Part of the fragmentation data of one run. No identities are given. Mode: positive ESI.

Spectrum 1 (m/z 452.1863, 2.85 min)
>50% at m/z 452.1892.
10-50% at m/z 130.0483 177.0371 177.0777 220.1176 323.1500 435.4368 450.1032 450.2619.
<10% at m/z 144.0997 160.0063 179.0104 187.1075 211.1391 215.1225 245.0975 263.1244 307.0846 307.1306 319.0605 324.1448 367.6565 372.2870 373.0697 374.9431 377.1557 392.9574 429.1869.

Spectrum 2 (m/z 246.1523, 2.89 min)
>50% at m/z 246.1516.
10-50% at m/z 200.1427 229.1325.
<10% at m/z 76.0213 123.0987 126.0549 130.9666 134.8313 142.1651 143.1634 149.0134 157.0992 162.9743 168.0389 168.9141 171.9018 176.0973 180.9797 183.8199 186.9284 187.9323 198.9965 199.0330 200.0207 215.9626 243.1505.

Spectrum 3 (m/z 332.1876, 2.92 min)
>50% at m/z 332.1859.
10-50% at m/z 120.0686 133.1014 160.0086 161.0039 212.1098 219.0130 223.1339 254.0606 254.9857 255.0624 273.0186 276.0533 299.1526.
<10% at m/z 126.0524 154.0994 178.9781 181.0084 187.0560 194.9829 216.0750 228.2005 237.0182 292.6772 293.1968 298.1684 299.6829 330.2776.

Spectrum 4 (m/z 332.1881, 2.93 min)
>50% at m/z 332.1871.
10-50% at m/z 85.0664 93.0697 110.9737 132.0038 136.0739 154.1201 176.9659 177.0178 199.7796 214.0580 229.0558 254.9737 255.0339 258.1295 259.1133 272.9912 286.1815 294.1497 315.2167 320.6620.
<10% at m/z 109.1029 130.0472 137.9752 188.9666 196.8965 205.0193 270.8601.

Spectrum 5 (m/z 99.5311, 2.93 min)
>50% at m/z 87.0036.
10-50% at m/z 77.9986 79.0196 88.0059 90.0093 90.9488 96.0067.

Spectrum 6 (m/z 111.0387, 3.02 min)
>50% at m/z 87.0054.
10-50% at m/z 82.9948 91.0243 96.0087 98.0068 99.0124 101.0216 111.0370.
<10% at m/z 108.0174 108.9567.

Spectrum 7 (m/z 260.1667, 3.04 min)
>50% at m/z 260.1648.
10-50% at m/z 137.0971 156.1700 219.0631.
<10% at m/z 97.1005 146.9733 162.9715 164.9657 172.0252 197.9843 202.0201 220.0055 223.0484 240.0694 241.1402 243.1366 258.0084.

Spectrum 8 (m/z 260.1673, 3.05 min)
>50% at m/z 260.1680.
10-50% at m/z 113.0970 116.0430 124.9444 182.0927 233.2020 243.1431.
<10% at m/z 155.0888 156.1754 181.1008 194.9887 196.9590 197.0231 197.1350 213.0752 215.1661 215.9521 219.0509 230.9844 240.9899 248.9393.

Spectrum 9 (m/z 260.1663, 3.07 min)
>50% at m/z 260.1645.
10-50% at m/z 156.1722 214.1626 231.0043.
<10% at m/z 79.0216 152.9509 174.0050 196.9566 197.1438 213.9785 217.0988 219.1371 219.9685 237.9523 243.1365 243.1605 249.0865.

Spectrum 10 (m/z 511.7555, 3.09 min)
>50% at m/z 500.2462.
10-50% at m/z 85.0284 279.0356 481.0834 491.2298 500.7478 501.2509.
<10% at m/z 119.0845 129.0531 171.0000 185.0163 219.0135 261.0269 275.0060 277.0201 280.0560 335.0288 500.1885 501.7479 511.7548.

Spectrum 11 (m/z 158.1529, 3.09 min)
>50% at m/z 79.0210 158.1550.
10-50% at m/z 128.0263.
<10% at m/z 74.9310 81.0157 82.0197 98.9764 102.0892 107.9529 120.9568 128.9488 129.9759 145.9917 146.0106.

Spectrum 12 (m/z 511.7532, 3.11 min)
>50% at m/z 500.2458.
10-50% at m/z 279.0363 481.0859 500.7502 501.2541.
<10% at m/z 185.0053 201.0053 237.0227 253.0447 261.0241 280.0639 293.0181 335.0263 425.0933 491.2364 492.2462 501.7537 502.2379 511.7481.

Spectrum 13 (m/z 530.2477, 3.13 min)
>50% at m/z 481.0867 500.2418 500.7419 530.2468.
10-50% at m/z 85.0310 161.1366 168.0207 172.0185 201.1063 211.1469 226.0400 255.2000 261.0233 279.0395 280.0532 298.9586 335.0262 380.3535 407.1064 425.0839 433.2335 447.3281 499.0680 499.4534 501.2474 501.7535 527.6805 528.4337.

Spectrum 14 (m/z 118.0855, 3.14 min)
>50% at m/z 118.0858.
10-50% at m/z 105.5080.

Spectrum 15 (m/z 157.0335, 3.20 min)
>50% at m/z 79.0215.
10-50% at m/z 116.0089 146.0107.
<10% at m/z 124.9973.

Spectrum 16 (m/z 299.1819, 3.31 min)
>50% at m/z 299.1798.
10-50% at m/z 240.1019.
<10% at m/z 113.0477 134.9148 153.9521 186.1407 209.0486 212.8557 213.0928 215.9766 219.0623 229.0878 233.0645 233.1136 240.0213 240.2424 244.9866 251.1915 256.1281 256.2332 257.0140 257.9995 275.2621 280.2468 297.1767 297.2437.

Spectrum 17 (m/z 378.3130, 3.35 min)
>50% at m/z 378.3112.
10-50% at m/z 305.2939 332.3067.
<10% at m/z 110.0729 117.0519 122.0830 123.0418 126.0520 131.0688 227.0456 230.0867 237.0128 278.8876 283.1058 294.9743 300.0836 301.1021 304.2942 306.1856 313.2053 316.0966 323.1705 328.0293 339.0739 358.2346 361.0236 362.2458 376.2735.

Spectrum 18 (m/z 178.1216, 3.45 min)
>50% at m/z 178.1207.
10-50% at m/z 91.0523 101.0023 116.0041 120.0519 174.9929.
<10% at m/z 84.9407 98.9748 119.0495 123.0753.

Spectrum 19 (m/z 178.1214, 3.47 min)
>50% at m/z 178.1222.
10-50% at m/z 101.0009 147.0101 156.0432.
<10% at m/z 134.0948 163.0072 168.9660.

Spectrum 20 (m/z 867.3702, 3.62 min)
>50% at m/z 453.1677.
10-50% at m/z 454.1702 455.1708.
<10% at m/z 437.1953 603.5275 604.5348.

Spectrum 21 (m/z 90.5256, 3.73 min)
>50% at m/z 88.0236.
10-50% at m/z 79.0183 87.0046.

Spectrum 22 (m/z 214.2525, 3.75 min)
>50% at m/z 214.2543.
<10% at m/z 84.9598 85.1005 111.0752 136.9320 143.9962 154.0953 161.9989 168.9955 172.0476 175.9348 187.0952 202.8746.

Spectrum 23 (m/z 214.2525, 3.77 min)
>50% at m/z 214.2492.
10-50% at m/z 111.1147 133.9292 143.9947 152.9513 153.0908 162.0016 166.0611 167.0762 193.0072 195.1370 202.0052.
<10% at m/z 84.9615 99.0776 149.9470 183.1405 195.0051.

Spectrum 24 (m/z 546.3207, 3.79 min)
>50% at m/z 546.3196.
10-50% at m/z 184.0697 399.2686.
<10% at m/z 76.0200 162.0243 176.9739 180.0545 181.8392 233.0549 245.0295 286.2546 296.1933 296.2539 297.2192 314.2499 356.2172 359.2612 400.2689 404.9291 471.2503 471.2835 483.1885 483.2903 526.9964 534.3143 543.3217 543.7906 544.2426.

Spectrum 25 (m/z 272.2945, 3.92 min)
>50% at m/z 272.2940.
10-50% at m/z 194.9428 230.2523 248.9653.
<10% at m/z 154.9759 160.9149 163.0018 170.9501 172.9939 194.9988 205.0670 206.0329 211.0541 212.0071 214.9812 230.9503 232.9647 242.0513 249.0096 250.9790 255.1020 255.1546 265.1421.

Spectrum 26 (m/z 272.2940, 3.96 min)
>50% at m/z 272.2956.
10-50% at m/z 136.9728 152.9514 170.9538 192.9722 193.0901 195.0915 248.9669 266.9845.
<10% at m/z 79.0199 88.0775 99.0415 118.9646 154.9831 158.1813 159.0003 162.9679 180.9320 188.9025 188.9233 188.9642 206.9044 220.9637 231.9689 232.1129 238.0641 253.1444 254.1101.

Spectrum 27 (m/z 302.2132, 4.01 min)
>50% at m/z 302.2125.
10-50% at m/z 84.9604 97.0298 198.2116 232.9916 256.2133 282.1365.
<10% at m/z 83.0799 84.0871 87.0260 105.0709 106.0848 119.0471 134.1085 163.0294 164.9212 172.9507 190.9595 198.9950 213.0029 245.1660 250.9720 256.8804 264.2649 265.2747 282.2837 283.2747 286.1853.

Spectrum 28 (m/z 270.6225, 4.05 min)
>50% at m/z 84.0466 98.9758 136.9303 154.9424 172.9510 189.9756 204.0689 228.9792 230.9578 248.9606 251.2005 254.2779 269.0986.
10-50% at m/z 168.0786 168.9605 181.0097 188.9553 192.9292 235.1269.

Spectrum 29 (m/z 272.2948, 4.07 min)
>50% at m/z 272.2929.
<10% at m/z 123.0123 136.0158 136.0357 151.0106 153.0421 159.1153 170.9618 172.9940 181.0096 187.0640 210.9448 214.1840 215.1797 230.9543 233.9852 241.0727 243.0040 246.9590 248.9122 248.9758 254.2814 266.9835 270.7446.

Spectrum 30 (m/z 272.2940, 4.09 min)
>50% at m/z 272.2954.
10-50% at m/z 248.9682.
<10% at m/z 121.0883 135.0012 152.9393 153.9413 154.9432 154.9881 156.9871 168.9614 170.9567 187.0051 187.9394 195.1240 197.0232 199.0364 201.0611 215.9028 228.9108 230.1622 241.1416 246.9879 251.0675 254.2889 254.9067 266.9829 267.9893 268.9774.

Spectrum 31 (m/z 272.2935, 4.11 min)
>50% at m/z 272.2935.
10-50% at m/z 250.9643.
<10% at m/z 103.8507 125.1341 136.0579 136.9739 157.9725 171.9585 172.9539 172.9792 190.9592 194.9424 203.0710 211.9487 214.9941 225.0586 227.9745 229.9859 230.9442 246.9841 249.0751 250.9984 266.9725.

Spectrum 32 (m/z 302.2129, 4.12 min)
>50% at m/z 302.2121.
10-50% at m/z 81.0731 83.0834 104.1309 179.1853 180.9844 198.2239 240.0206 256.2047.
<10% at m/z 85.0497 100.9974 103.0350 151.9582 177.1619 198.1269 199.2242 240.9840 254.2730 255.2869 257.2127 283.1709 283.2714 284.2924 285.1606 286.0440 300.1790 300.2272 300.2635.

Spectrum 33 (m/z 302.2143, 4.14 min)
>50% at m/z 302.2129.
10-50% at m/z 79.0193 81.0684 82.0747 101.0418 109.1038 138.1283 147.0699 153.0796 180.8817 180.9867 187.0250 198.2112 211.2051 213.1690 221.8828 256.2061 283.2085 284.2963 285.1839 286.1907 300.2644.
<10% at m/z 79.0525 136.9328 161.1343 184.0734 258.9313 300.0136.

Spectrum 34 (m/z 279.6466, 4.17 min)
>50% at m/z 184.0733.
10-50% at m/z 79.0197 81.0671 86.0978 93.0723 104.1052 116.9891 123.1158 133.9885 136.9277 162.9483 163.0145 163.9555 167.0452 175.9599 180.9047 188.1052 195.1093 199.9753 202.9376 210.9698 228.9800 231.9701 237.1138 240.0998 240.9596 243.1329 278.0822.

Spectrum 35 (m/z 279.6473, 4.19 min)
>50% at m/z 86.0960 104.1073 136.9321 139.0338 149.0280 158.0410 167.0485 184.0746 217.9957 228.9769 240.1073.
10-50% at m/z 80.9474 112.9962 113.0626 163.0179 185.0756 189.1639 196.0780 198.9634 210.9684 224.0783 230.9930 232.9602 241.0742 258.0364 275.0130 277.2732 278.0140.

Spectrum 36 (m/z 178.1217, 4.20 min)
>50% at m/z 178.1239.
10-50% at m/z 101.0034 119.0480 126.0080 147.0103.
<10% at m/z 74.9296 101.9480 146.0083 149.0099 161.1270.

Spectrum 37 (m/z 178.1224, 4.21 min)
>50% at m/z 178.1243.
10-50% at m/z 134.9543 147.0411 157.0029.
<10% at m/z 82.9234 101.0045 119.0456 120.0516 128.0658 159.0068.

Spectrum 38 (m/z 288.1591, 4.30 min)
>50% at m/z 240.0965 277.1599.
10-50% at m/z 86.0949 123.1057 125.0005 130.9343 156.0817 181.9687 184.0717 186.9099 188.9720 204.9621 209.0632 226.9429 266.9811 268.1546 270.7188 274.0101 286.1598.
<10% at m/z 147.8305 256.0035 267.9145 286.1116.

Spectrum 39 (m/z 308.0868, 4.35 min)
>50% at m/z 285.0708 303.0835.
10-50% at m/z 136.9750 150.0541 172.0682 230.9601 240.1015 240.1366 248.9702 256.2856 266.9794 267.0595 274.0863 277.1564 281.7621 290.0891 304.0881 306.3166 308.0845.
<10% at m/z 145.9855 184.0536 214.0772 236.7852 246.9952 247.1511 261.0511 267.8496 292.1029.

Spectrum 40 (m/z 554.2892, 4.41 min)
>50% at m/z 413.2653.
10-50% at m/z 117.0714 313.2745 414.2685 552.2690 554.2908.
<10% at m/z 80.9448 81.0695 83.0880 108.0829 119.0837 155.0071 185.1313 264.8215 305.1625 313.3389 317.0600 365.3334 387.9513 393.2354 401.3032 415.2630 424.7777 426.8510 431.1778 478.5824 508.2224 509.2240.

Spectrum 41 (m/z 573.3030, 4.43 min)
>50% at m/z 313.2747.
10-50% at m/z 184.0739 315.2784 555.2887 570.3590 571.3571.
<10% at m/z 79.0258 86.0975 104.1028 131.0864 151.0339 155.0152 174.9501 196.1028 229.0707 239.2461 298.1761 314.2775 316.3433 323.1037 335.0751 343.2795 357.1263 478.2604 531.9462 540.6833 556.3104 565.9457.

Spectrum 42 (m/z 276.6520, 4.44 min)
>50% at m/z 95.0843 136.9322 180.9528 184.0710 188.9265 216.9806 268.1004 268.1495.
10-50% at m/z 85.1005 111.1170 119.0872 121.0315 139.0338 157.1028 166.0636 184.9966 190.9691 192.9562 210.9761 216.9501 237.9859 244.9487 246.1275 255.9908 258.0397 259.0529 272.3223 275.1445.

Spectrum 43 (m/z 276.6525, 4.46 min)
>50% at m/z 184.0728.
10-50% at m/z 104.1062 121.0219 131.0002 151.0599 154.9439 162.9929 187.9918 193.9639 196.9264 206.9244 228.9497 228.9770 235.1255 236.9819 248.9278 254.9980 256.0017 257.0183 258.0491 261.1496 270.9672 273.0024 275.1462.

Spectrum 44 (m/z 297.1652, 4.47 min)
>50% at m/z 237.9928 239.2369 255.9954 277.1500 294.1411.
10-50% at m/z 81.0720 86.1016 109.0989 111.1205 123.1163 137.1337 153.1296 155.0869 157.0196 160.0213 184.0736 196.9221 214.9397 232.9489 240.0936 240.9532 241.9639 243.0708 272.7553 276.1286 284.9080 284.9568 288.9987.

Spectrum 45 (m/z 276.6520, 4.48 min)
>50% at m/z 167.0475 184.0768 202.9870.
10-50% at m/z 99.9840 104.1015 119.0148 124.9969 154.9184 172.9521 185.0724 188.1070 195.9441 198.9676 210.9625 223.1687 228.9833 229.1097 240.0983 251.0661 253.0083 268.1439 270.9615 275.0916.

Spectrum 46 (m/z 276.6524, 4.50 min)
>50% at m/z 95.0839 149.0962 158.0445 184.0807 228.9764.
10-50% at m/z 118.9185 136.9310 143.0089 145.0577 163.0197 203.9191 213.9622 224.1185 234.9914 240.0259 240.0928 244.0296 251.0756 258.0429 259.1648 264.1238 267.8140 268.0223 268.3107 269.9792.

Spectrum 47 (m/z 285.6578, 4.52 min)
>50% at m/z 136.9276 140.0124 167.0455 175.1098 184.0722 192.9198 192.9597 198.9701 228.9782 267.1200 269.3036 277.1596.
10-50% at m/z 134.0040 136.9910 154.9436 157.9890 180.9555 191.0762 227.9567 231.1641 232.0265 244.1358 256.1286 268.1447 268.3050 269.1623 284.1231 284.1537.

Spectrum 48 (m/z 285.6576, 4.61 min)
>50% at m/z 85.1067 139.0083 139.0337 165.0294 168.0870 172.9457 181.0185 184.9368 211.0295 217.9772 228.9761 242.8559 243.9628 257.0084 277.1516 280.7339.
10-50% at m/z 154.9398 187.0154 199.9746 203.0602 213.9617 243.2937 246.9801 264.9503 267.1094 276.1775 277.2513 282.8798.

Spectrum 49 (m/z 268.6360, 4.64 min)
>50% at m/z 83.0868 109.0860 166.0637 170.9087 173.9234 184.0720 188.9256 190.9622 195.1357 196.0132 210.9710 213.9538 242.9520 244.9487 247.1186.
10-50% at m/z 121.0982 167.0395 187.1150 204.1394 212.1316 218.8832 223.1090 235.1648 240.1022 249.0044 251.9734 267.1248.

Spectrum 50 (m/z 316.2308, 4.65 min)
>50% at m/z 316.2272.
10-50% at m/z 212.2382 256.0052 270.2248 299.2115 305.1357.
<10% at m/z 109.0996 123.1180 124.9959 179.9752 180.9810 184.0698 188.9231 191.0778 214.9404 223.8745 223.9964 234.9909 254.9416 269.9830 271.2251 275.1427 285.1322 294.1351 296.1473 296.9872 300.2093 314.2711.

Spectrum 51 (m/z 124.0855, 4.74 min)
>50% at m/z 124.0877.
10-50% at m/z 88.0222.
<10% at m/z 79.0422 99.9474 113.9605.

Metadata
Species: Mus musculus
Mass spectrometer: Bruker impact HD (Q-TOF)
Study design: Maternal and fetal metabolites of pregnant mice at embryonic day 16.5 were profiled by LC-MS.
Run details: time: embryonic day 16.5
Data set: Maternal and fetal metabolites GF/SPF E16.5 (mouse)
